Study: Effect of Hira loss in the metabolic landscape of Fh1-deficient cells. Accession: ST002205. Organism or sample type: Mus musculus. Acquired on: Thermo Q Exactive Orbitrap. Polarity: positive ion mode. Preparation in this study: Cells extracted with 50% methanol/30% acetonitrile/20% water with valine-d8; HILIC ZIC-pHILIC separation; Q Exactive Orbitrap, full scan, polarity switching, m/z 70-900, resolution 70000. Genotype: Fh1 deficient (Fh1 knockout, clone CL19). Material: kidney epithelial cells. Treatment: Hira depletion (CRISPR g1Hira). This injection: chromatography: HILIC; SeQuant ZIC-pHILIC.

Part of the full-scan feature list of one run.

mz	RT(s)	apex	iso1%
218.211	145	4.3e5	-
331.201	145	3.6e5	-
250.988	145	3.5e5	-
257.149	148	2.3e6	13
130.086	148	1.1e6	-
285.180	148	1.1e6	16
414.259	148	8.1e5	22
675.542	148	2.9e5	-
686.201	148	2.6e5	44
104.107	148	2.5e5	-
432.280	148	2.5e5	-
610.183	149	8.2e5	56
336.180	149	6.9e5	-
384.221	149	5.9e5	-
297.159	149	5.6e5	-
701.558	149	5.0e5	41
684.202	149	4.4e5	-
271.165	149	3.8e5	-
358.233	149	3.6e5	-
272.258	149	3.6e5	-
438.378	149	2.3e5	-
251.175	149	2.2e5	-
172.133	149	2.2e5	-
398.264	149	2.1e5	-
313.175	150	1.2e6	-
215.070	150	1.2e6	17
288.144	150	9.2e5	13
251.185	150	8.6e5	-
195.123	150	7.6e5	-
316.175	150	6.3e5	-
300.201	150	3.5e5	-
289.139	150	3.0e5	-
128.107	150	2.7e5	-
228.196	150	2.4e5	-
139.123	150	2.4e5	-
180.087	150	2.3e5	-
191.093	150	2.3e5	-
394.352	150	2.1e5	-
207.124	151	1.6e6	12
86.096	151	1.3e6	-
273.167	151	7.6e5	-
286.201	151	4.8e5	-
344.227	151	3.5e5	-
224.185	151	3.0e5	-
243.149	151	2.9e5	-
151.087	151	2.9e5	-
223.169	151	2.4e5	-
536.165	152	1.5e6	54
284.197	152	1.3e6	-
151.123	152	8.2e5	-
123.092	152	7.9e5	-
190.097	152	5.5e5	-
151.032	152	5.5e5	-
229.141	152	5.4e5	-
388.196	152	4.2e5	-
215.125	152	3.4e5	-
98.071	152	3.4e5	-
685.202	152	3.3e5	-
205.108	152	2.7e5	-
522.355	154	1.7e6	36
524.371	154	1.6e6	-
302.305	154	1.4e6	-
244.190	154	1.1e6	-
151.096	154	1.1e6	-
365.206	154	8.3e5	-
240.170	154	5.8e5	-
371.326	154	4.9e5	-
400.342	154	4.6e5	-
230.140	154	4.4e5	-
165.102	154	3.6e5	-
398.326	154	3.4e5	-
388.253	154	2.8e5	-
758.220	154	2.6e5	-
288.180	154	2.4e5	-
221.138	154	2.2e5	-
208.108	154	2.2e5	-
244.133	155	1.4e6	-
231.124	155	1.4e6	15
188.093	155	1.3e6	-
226.180	155	1.3e6	-
231.170	155	1.3e6	-
438.297	155	1.3e6	-
482.360	155	1.3e6	-
494.323	155	1.2e6	-
122.096	155	1.0e6	-
244.118	155	1.0e6	-
214.253	155	9.7e5	-
256.165	155	9.7e5	-
193.134	155	6.8e5	-
183.102	155	6.2e5	-
314.180	155	5.6e5	-
180.102	155	5.5e5	-
111.092	155	5.5e5	-
211.108	155	5.4e5	-
295.165	155	5.3e5	-
246.134	155	5.2e5	-
100.076	155	5.1e5	-
254.150	155	5.1e5	-
404.190	155	5.0e5	-
156.138	155	4.9e5	-
482.324	155	4.8e5	-
209.128	155	4.8e5	-
392.191	155	4.6e5	-
190.090	155	4.4e5	-
260.149	155	4.4e5	-
155.118	155	4.2e5	-
195.113	155	4.2e5	-
214.107	155	3.9e5	-
302.159	155	3.7e5	-
302.139	155	3.6e5	-
217.107	155	3.5e5	-
272.149	155	3.4e5	-
110.060	155	3.3e5	-
320.170	155	3.2e5	-
294.133	155	3.1e5	-
144.077	155	2.9e5	-
299.160	155	2.7e5	-
296.149	155	2.5e5	-
421.233	155	2.4e5	-
230.248	155	2.4e5	-
370.186	155	2.3e5	-
278.138	155	2.3e5	-
139.087	155	2.3e5	-
243.134	155	2.2e5	-
152.082	155	2.1e5	-
215.139	156	2.1e6	-
232.118	156	1.9e6	-
147.076	156	1.9e6	-
394.189	156	1.8e6	-
406.202	156	1.6e6	33
342.372	156	1.6e6	-
226.107	156	1.2e6	-
167.087	156	1.1e6	-
336.147	156	1.1e6	-
82.053	156	9.4e5	-
170.117	156	9.2e5	-
157.097	156	8.9e5	-
164.082	156	8.7e5	-
161.092	156	8.6e5	-
318.300	156	8.2e5	-
284.294	156	8.1e5	-
304.285	156	8.0e5	-
112.076	156	7.8e5	-
172.097	156	7.6e5	-
127.087	156	7.4e5	-
219.174	156	7.4e5	-
169.097	156	7.0e5	-
213.113	156	6.7e5	-
198.112	156	6.2e5	-
340.357	156	6.1e5	-
116.071	156	5.3e5	-
509.184	156	5.3e5	-
144.065	156	5.3e5	-
422.184	156	5.2e5	-
224.128	156	4.7e5	-
97.040	156	4.6e5	-
120.065	156	4.6e5	-
210.113	156	4.4e5	-
102.068	156	4.3e5	-
97.076	156	3.9e5	-
240.134	156	3.8e5	-
186.112	156	3.8e5	-
240.123	156	3.6e5	-
196.097	156	3.4e5	-
137.071	156	3.3e5	-
156.102	156	3.2e5	-
168.102	156	3.0e5	-
308.196	156	2.9e5	-
155.081	156	2.8e5	-
181.097	156	2.7e5	-
142.123	156	2.6e5	-
258.134	156	2.5e5	-
182.118	156	2.4e5	-
199.108	156	2.4e5	-
129.102	156	2.3e5	-
200.128	156	2.3e5	-
290.160	156	2.3e5	-
153.102	156	2.2e5	-
113.071	157	1.8e6	-
219.134	157	1.7e6	-
146.980	157	1.5e6	-
260.160	157	9.5e5	-
140.082	157	9.1e5	-
186.222	157	7.4e5	-
158.081	157	7.3e5	-
142.086	157	6.2e5	-
272.185	157	3.5e5	-
140.071	157	3.2e5	-
91.053	157	2.4e5	-
138.055	158	8.7e5	-
139.050	158	6.5e5	-
100.112	158	6.2e5	-
109.076	158	4.6e5	-
280.121	158	4.5e5	-
198.124	158	4.2e5	-
261.159	158	4.0e5	-
266.160	158	3.8e5	-
244.154	158	3.1e5	-
194.129	158	2.2e5	-
430.221	158	2.1e5	-
